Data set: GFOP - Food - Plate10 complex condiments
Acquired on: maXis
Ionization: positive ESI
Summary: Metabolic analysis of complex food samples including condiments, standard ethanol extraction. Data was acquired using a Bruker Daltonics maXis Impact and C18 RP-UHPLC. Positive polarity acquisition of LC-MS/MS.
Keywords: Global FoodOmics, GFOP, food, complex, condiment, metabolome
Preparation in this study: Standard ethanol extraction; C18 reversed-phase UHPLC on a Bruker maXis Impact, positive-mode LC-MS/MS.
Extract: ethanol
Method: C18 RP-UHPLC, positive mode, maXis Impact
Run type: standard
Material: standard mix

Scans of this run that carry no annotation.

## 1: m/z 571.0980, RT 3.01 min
pk 301.0738 999
pk 302.0765 205
pk 293.0145 185
pk 303.0736 36
pk 294.0164 28
pk 226.0233 20
pk 319.0893 18

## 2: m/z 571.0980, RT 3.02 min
pk 301.0746 999
pk 293.0126 136
pk 302.0751 135
pk 303.0759 53
pk 226.0236 39
pk 301.0123 29
pk 294.0187 19

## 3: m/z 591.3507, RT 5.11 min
pk 278.1912 999
pk 279.1947 210
pk 233.1338 140
pk 234.1375 25
pk 280.1971 24
pk 117.0713 17
pk 191.0872 12
pk 105.0696 11

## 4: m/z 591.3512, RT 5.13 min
pk 278.1911 999
pk 279.1949 249
pk 233.1338 140
pk 234.1355 37
pk 117.0704 28
pk 105.0720 23
pk 280.2018 20
pk 191.0865 19
pk 91.0532 13

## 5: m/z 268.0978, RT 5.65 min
pk 268.0973 999
pk 212.1078 448
pk 184.1135 394
pk 213.1112 92
pk 185.1156 85
pk 196.1121 34
pk 240.0985 24

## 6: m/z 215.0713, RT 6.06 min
pk 184.1124 999
pk 212.1086 710
pk 185.1159 154
pk 213.1114 142
pk 156.0782 81
pk 103.0076 76
pk 196.1157 63

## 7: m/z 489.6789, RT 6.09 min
pk 342.1182 999
pk 333.1138 506
pk 328.1024 503
pk 268.0977 335
pk 314.0870 246
pk 319.0980 184
pk 343.1211 120
pk 388.1080 82
pk 489.6781 79
pk 305.0826 70
pk 329.1062 69
pk 334.1046 67
pk 269.1015 55
pk 316.0849 54
pk 298.0757 32
pk 344.1142 32
pk 315.0902 29
pk 370.0975 26
pk 360.0752 20
pk 335.1070 20
pk 378.0879 17
pk 389.1087 17
pk 330.0988 15
pk 333.3376 14
pk 286.1095 12
pk 354.1281 11
pk 320.1002 11

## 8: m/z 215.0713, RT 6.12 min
pk 212.1066 999
pk 184.1131 674
pk 190.0896 153

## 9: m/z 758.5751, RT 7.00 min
pk 184.0742 999
pk 758.5679 114
pk 185.0769 105

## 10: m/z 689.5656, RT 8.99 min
pk 689.5679 999
pk 184.0744 160
pk 467.4069 91
pk 439.3837 64
pk 495.4399 63
pk 411.3463 62
pk 461.3609 52

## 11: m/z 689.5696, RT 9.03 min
pk 689.5673 999
pk 467.4071 152
pk 439.3764 116
pk 184.0750 89
pk 489.3896 57
pk 551.5071 55
pk 127.1123 44
pk 468.4098 42

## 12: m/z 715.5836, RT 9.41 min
pk 184.0744 999
pk 715.5815 416
pk 575.5041 201
pk 577.5196 190
pk 576.5055 84
pk 411.3474 72
pk 433.3320 49
pk 339.2924 44
pk 578.5222 37

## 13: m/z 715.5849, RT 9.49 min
pk 184.0740 999
pk 715.5859 537
pk 575.5037 344
pk 577.5202 205
pk 578.5310 98
pk 411.3491 89
pk 339.2892 85
pk 576.5026 74
pk 239.2341 42
pk 95.0850 40
pk 135.1180 39
pk 149.1326 39
pk 282.2920 39

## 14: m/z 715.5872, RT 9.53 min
pk 184.0738 999
pk 715.5848 737
pk 575.5029 479
pk 577.5219 258
pk 576.5068 109
pk 282.2802 72
pk 433.3272 63
pk 411.3479 60
pk 578.5242 55
pk 185.0708 52
pk 308.2911 52
pk 521.4521 50
pk 549.4930 41
pk 543.4339 38

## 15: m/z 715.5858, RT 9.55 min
pk 184.0746 999
pk 715.5872 512
pk 575.5040 280
pk 577.5163 214
pk 576.5042 161
pk 339.2930 89
pk 313.2743 68
pk 411.3443 62
pk 521.4614 52
pk 308.2914 51
pk 543.4482 46
pk 433.3310 45

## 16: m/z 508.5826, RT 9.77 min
pk 508.5822 999
pk 203.0539 54
pk 506.5558 50

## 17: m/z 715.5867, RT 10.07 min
pk 715.5847 999
pk 184.0735 632
pk 575.5063 417
pk 577.5173 398
pk 339.2948 215
pk 576.5072 172
pk 411.3437 124
pk 578.5224 103
pk 308.2978 61
pk 599.5126 58
pk 121.1024 54
pk 433.3376 53
pk 465.3901 53
pk 601.5317 52
pk 340.2934 50

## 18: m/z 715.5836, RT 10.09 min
pk 715.5855 999
pk 575.5039 689
pk 184.0721 449
pk 576.5074 242
pk 577.5117 228
pk 339.2889 130
pk 411.3411 101
pk 433.3272 90
pk 282.2814 74
pk 467.4042 64
pk 621.4918 55
pk 599.5068 53
pk 522.4641 51
pk 468.4165 49
pk 521.4550 49

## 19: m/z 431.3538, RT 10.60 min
pk 165.0922 999
pk 167.0705 549
pk 151.0766 371
pk 177.0921 271
pk 207.1051 213
pk 205.1246 192
pk 191.1070 190
pk 429.3757 181
pk 149.0969 166
pk 163.1112 146
pk 429.3217 136
pk 166.0965 128
pk 219.1401 124
pk 165.0569 124
pk 193.0855 119
pk 201.1311 89
pk 164.0811 87
pk 137.0581 84
pk 175.1103 84
pk 179.0677 73
pk 181.0832 68
pk 189.0861 65
pk 137.0971 63
pk 189.1304 60
pk 204.1112 60
pk 152.0807 53
pk 217.1230 53
pk 203.1479 52

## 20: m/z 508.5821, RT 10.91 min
pk 508.5836 999
pk 507.3173 43

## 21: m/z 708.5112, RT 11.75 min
pk 607.3918 999
pk 663.4524 979
pk 551.3299 922
pk 495.2661 679
pk 608.3932 462
pk 664.4583 380
pk 552.3320 356
pk 496.2669 200
pk 439.2045 122
pk 609.3987 108
pk 665.4579 93
pk 553.3378 66
pk 497.2677 51
pk 708.5168 46
pk 440.2064 44

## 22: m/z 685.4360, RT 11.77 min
pk 685.4361 999

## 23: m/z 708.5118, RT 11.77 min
pk 607.3929 999
pk 663.4540 948
pk 551.3297 930
pk 495.2683 632
pk 664.4587 480
pk 608.3953 402
pk 552.3334 376
pk 496.2723 234
pk 553.3395 79
pk 609.3945 79
pk 665.4608 74
pk 497.2761 53
pk 708.5074 46
pk 439.2034 42
pk 686.4490 35
pk 383.1364 27
pk 686.7688 26

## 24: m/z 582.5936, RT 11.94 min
pk 282.2809 999
pk 299.3068 418
pk 281.2983 229
pk 537.5388 166
pk 283.2841 156
pk 538.5367 71
pk 300.3128 63
pk 522.6155 28
pk 523.5986 28
pk 301.3112 26
pk 284.2914 23

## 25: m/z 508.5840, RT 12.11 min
pk 508.5825 999
pk 506.5746 65
pk 135.0042 53

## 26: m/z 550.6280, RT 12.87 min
pk 550.6300 999
pk 548.6161 55
pk 548.5649 51

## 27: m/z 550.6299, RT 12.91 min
pk 550.6277 999

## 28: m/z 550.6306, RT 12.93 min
pk 550.6284 999
pk 548.6116 53
pk 548.5747 48

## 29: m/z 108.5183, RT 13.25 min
pk 97.0107 999
pk 99.9487 905
pk 57.9378 500
pk 101.9496 473
pk 100.9445 298
pk 90.9511 296
pk 96.0100 259
pk 88.0046 204
pk 102.9543 199
